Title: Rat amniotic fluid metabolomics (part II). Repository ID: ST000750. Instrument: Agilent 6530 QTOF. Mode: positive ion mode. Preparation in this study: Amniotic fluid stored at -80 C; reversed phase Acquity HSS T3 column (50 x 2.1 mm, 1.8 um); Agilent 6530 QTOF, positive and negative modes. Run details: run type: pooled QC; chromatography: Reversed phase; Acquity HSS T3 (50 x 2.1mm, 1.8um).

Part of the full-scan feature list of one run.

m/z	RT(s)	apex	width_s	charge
321.279	1402	1.1e4	3	1
532.360	1402	7.9e3	4	2
386.340	1402	5.1e3	3	1
423.342	1402	3.4e3	3	-
563.347	1402	3.4e3	4	2
375.249	1402	2.0e3	2	-
211.936	1402	1.9e3	6	-
510.348	1402	7.6e3	4	2
185.111	1402	5.9e3	11	-
541.333	1402	3.8e3	4	2
309.210	1402	2.9e3	10	-
394.278	1402	1.9e3	3	-
348.324	1402	1.9e3	3	-
488.334	1403	6.6e3	3	2
144.978	1403	5.7e3	21	-
182.971	1403	4.7e3	35	-
466.821	1403	2.4e3	3	-
497.314	1403	2.2e3	3	-
211.933	1403	2.1e3	21	-
168.015	1403	2.0e3	60	-
465.373	1403	8.8e3	4	-
127.968	1403	7.1e3	10	-
158.996	1403	2.7e3	39	-
395.311	1403	2.5e3	4	-
200.133	1403	2.2e3	16	-
597.394	1403	2.1e3	8	-
419.315	1403	2.1e3	6	-
909.758	1403	1.9e3	15	-
213.140	1403	1.9e3	5	-
127.956	1404	8.1e3	8	-
127.980	1404	6.0e3	7	-
466.344	1404	4.5e3	4	1
395.227	1404	2.6e3	9	-
161.972	1404	2.5e3	4	-
221.148	1404	2.2e3	14	-
475.294	1404	1.9e3	3	-
229.944	1404	2.5e3	17	-
272.942	1404	2.4e3	5	-
571.400	1404	2.2e3	3	-
821.615	1404	2.2e3	3	-
853.723	1404	2.0e3	5	-
191.021	1404	2.0e3	34	-
777.575	1405	2.5e3	4	-
463.762	1405	2.9e3	15	-
733.546	1405	2.4e3	4	-
374.340	1406	1.1e4	3	1
611.408	1406	6.1e3	4	1
316.253	1406	5.1e3	3	-
352.357	1406	3.9e3	2	-
909.557	1406	3.1e3	2	1
304.262	1406	2.8e3	18	-
689.524	1406	2.7e3	3	1
421.335	1406	2.6e3	12	-
319.257	1406	2.1e3	3	-
645.494	1407	2.2e3	4	-
193.124	1407	1.0e4	3	2
347.294	1407	6.9e3	3	1
369.277	1407	4.5e3	2	-
156.986	1407	3.7e3	46	-
601.468	1408	2.4e3	5	-
318.942	1408	1.9e3	12	-
473.359	1408	5.3e3	3	1
557.439	1408	2.7e3	3	-
433.328	1408	2.4e3	5	-
337.105	1408	2.1e3	9	-
640.444	1408	2.0e3	5	2
146.958	1409	3.6e3	20	-
309.209	1409	2.9e3	11	-
513.413	1409	2.8e3	3	1
205.988	1409	2.4e3	116	-
413.268	1409	2.2e3	4	-
117.955	1409	2.1e3	3	-
185.109	1409	5.7e3	6	-
879.733	1409	3.1e3	40	-
849.695	1410	8.6e3	40	-
902.730	1410	7.8e3	29	1
633.355	1410	7.0e3	4	2
425.357	1410	3.8e3	3	-
921.749	1410	2.1e3	25	1
133.968	1410	2.0e3	4	-
98.962	1410	6.7e3	81	-
74.097	1410	2.8e3	32	-
167.067	1411	5.4e3	5	-
239.149	1411	1.9e3	8	-
850.699	1411	4.8e3	40	-
878.730	1412	8.4e3	30	-
378.255	1412	7.3e3	4	2
144.979	1412	5.7e3	4	-
717.556	1412	3.7e3	4	1
146.958	1412	3.3e3	21	-
739.547	1412	2.0e3	3	1
455.321	1412	3.5e3	9	1
445.372	1412	2.1e3	5	-
86.959	1412	2.0e3	12	-
147.954	1413	5.8e3	88	-
214.986	1413	2.8e3	30	-
170.992	1413	2.0e3	10	-
167.063	1413	5.6e3	7	-
187.983	1413	4.6e3	105	-
305.019	1413	2.8e3	64	-
117.960	1413	2.1e3	4	-
425.336	1414	5.9e3	2	1
493.233	1414	2.3e3	17	-
155.128	1414	2.1e3	44	-
182.631	1414	2.0e3	8	-
341.360	1414	1.1e4	4	1
103.962	1414	2.4e3	193	-
286.930	1414	1.9e3	11	-
210.170	1415	9.2e3	4	2
424.313	1415	6.6e3	3	-
189.657	1415	6.4e3	3	2
483.312	1415	4.7e3	3	-
473.349	1415	2.7e3	5	-
442.293	1415	2.4e3	4	-
371.401	1415	2.0e3	3	-
797.663	1415	3.3e3	39	-
385.416	1415	2.8e3	4	-
351.254	1416	2.8e3	3	-
531.814	1416	2.5e3	4	2
451.276	1416	2.2e3	3	-
675.546	1416	6.7e3	4	1
697.526	1416	3.2e3	4	-
309.213	1416	2.5e3	5	-
395.224	1417	2.6e3	12	-
290.932	1417	2.4e3	16	-
601.524	1417	2.3e3	4	1
206.132	1417	3.1e3	3	-
337.107	1417	2.5e3	26	-
907.772	1418	4.5e3	40	-
128.977	1418	2.1e3	6	-
373.310	1418	1.9e3	3	-
176.953	1418	8.4e3	65	-
411.431	1418	7.2e3	4	1
223.178	1418	6.8e3	2	2
450.327	1418	6.8e3	4	-
422.295	1418	6.3e3	3	1
437.361	1418	3.7e3	5	1
461.296	1418	3.3e3	4	-
404.331	1418	3.0e3	3	-
229.944	1418	2.5e3	32	-
819.656	1418	2.0e3	6	-
97.971	1418	1.9e3	15	-
397.415	1419	4.3e3	4	-
753.718	1419	3.3e3	3	1
323.230	1419	2.0e3	12	-
144.976	1420	5.1e3	42	-
377.274	1420	4.2e3	2	-
740.569	1420	2.8e3	4	1
358.732	1420	5.1e3	3	2
678.506	1420	4.5e3	4	1
700.489	1420	2.9e3	5	-
318.947	1420	2.4e3	6	-
611.407	1421	5.6e3	4	1
847.682	1421	3.7e3	39	1
100.961	1421	3.5e3	63	-
295.196	1421	3.3e3	28	-
909.547	1421	2.9e3	45	-
309.209	1421	2.8e3	21	-
64.016	1421	3.2e3	42	-
385.308	1421	2.6e3	4	-
127.965	1422	8.6e3	6	-
819.647	1422	2.1e3	33	1
379.246	1422	4.6e3	4	2
884.610	1422	4.5e3	4	-
885.598	1422	2.8e3	3	-
380.245	1422	2.7e3	3	-
785.518	1422	2.4e3	4	-
191.022	1422	2.0e3	22	-
136.063	1422	1.9e3	8	-
418.759	1422	1.9e3	4	-
371.259	1423	4.6e3	6	-
450.791	1423	3.3e3	4	-
412.234	1423	3.2e3	4	2
727.565	1423	2.8e3	11	-
202.997	1423	2.1e3	15	-
899.711	1423	3.5e3	39	-
798.650	1423	2.3e3	4	-
128.980	1423	2.2e3	7	-
470.352	1424	4.6e3	3	1
92.967	1424	2.3e3	63	-
304.945	1425	2.5e3	23	-
304.261	1425	2.2e3	20	-
798.662	1426	1.9e3	9	-
493.230	1426	3.0e3	6	-
502.216	1427	7.0e3	24	1
371.740	1427	6.4e3	5	2
135.927	1427	5.0e3	80	-
704.528	1427	4.1e3	7	-
727.546	1427	3.7e3	4	-
726.507	1427	3.6e3	4	-
463.263	1427	3.2e3	17	-
295.198	1427	2.3e3	2	-
127.957	1427	9.0e3	19	-
908.776	1427	3.0e3	40	-
449.365	1428	2.6e3	5	1
423.342	1428	1.9e3	4	-
364.256	1428	4.6e3	5	1
741.552	1428	2.4e3	3	-
705.527	1428	1.9e3	7	-
379.262	1429	1.1e4	4	2
